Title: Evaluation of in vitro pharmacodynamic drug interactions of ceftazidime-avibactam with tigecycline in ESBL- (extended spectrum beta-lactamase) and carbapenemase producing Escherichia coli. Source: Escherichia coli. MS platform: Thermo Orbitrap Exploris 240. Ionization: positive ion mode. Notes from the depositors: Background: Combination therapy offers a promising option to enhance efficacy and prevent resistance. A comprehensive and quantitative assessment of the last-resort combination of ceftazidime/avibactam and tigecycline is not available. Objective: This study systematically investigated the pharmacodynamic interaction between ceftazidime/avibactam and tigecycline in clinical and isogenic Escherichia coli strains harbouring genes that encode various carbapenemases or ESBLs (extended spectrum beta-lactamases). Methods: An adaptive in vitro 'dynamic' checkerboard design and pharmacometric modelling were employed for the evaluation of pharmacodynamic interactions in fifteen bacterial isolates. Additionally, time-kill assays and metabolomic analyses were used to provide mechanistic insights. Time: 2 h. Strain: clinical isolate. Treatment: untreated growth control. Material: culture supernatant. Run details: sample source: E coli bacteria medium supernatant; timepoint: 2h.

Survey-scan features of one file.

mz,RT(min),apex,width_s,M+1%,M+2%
304.1499,9.47,1.2e6,8,13,-
325.1501,9.47,6.9e5,15,-,-
487.2393,9.47,6.7e5,11,23,-
279.1447,9.49,3.7e6,11,15,-
811.3924,9.49,4.9e5,12,38,-
345.1764,9.50,2.1e6,8,15,-
193.1312,9.52,1.2e6,8,-,-
222.0758,9.52,8.2e5,7,-,-
269.1104,9.52,6.7e5,6,-,-
183.1125,9.53,1.4e6,7,-,-
440.2246,9.53,1.4e6,7,17,-
375.1692,9.53,5.2e5,8,-,-
261.0900,9.55,5.1e6,6,10,4
431.2131,9.55,1.4e6,15,18,-
449.2137,9.56,2.6e6,7,22,-
373.2553,9.56,1.9e6,10,21,-
475.2392,9.56,1.9e6,12,-,-
642.3080,9.56,9.4e5,6,30,-
495.2554,9.56,7.6e5,16,-,-
315.1770,9.56,6.2e5,7,-,-
365.1049,9.56,6.2e5,6,-,-
166.0860,9.58,6.3e6,10,-,-
72.0806,9.58,4.6e6,8,-,-
244.1289,9.58,4.2e6,7,12,-
465.2007,9.58,3.5e6,8,21,7
90.0548,9.58,3.4e6,21,-,-
302.1818,9.58,1.8e6,9,14,-
189.1231,9.58,1.6e6,48,-,-
487.2027,9.58,9.4e5,6,22,-
235.1108,9.58,4.8e5,6,-,-
558.2873,9.59,2.2e6,8,26,9
180.0864,9.59,1.8e6,6,6,-
459.2443,9.59,6.1e5,9,25,-
315.0675,9.59,5.5e5,7,-,-
736.3609,9.61,2.3e6,14,-,-
362.1917,9.61,1.5e6,7,14,-
506.2965,9.61,1.0e6,20,25,-
303.1295,9.61,8.2e5,9,15,-
652.2926,9.61,5.2e5,9,31,-
265.0850,9.64,8.6e5,7,-,-
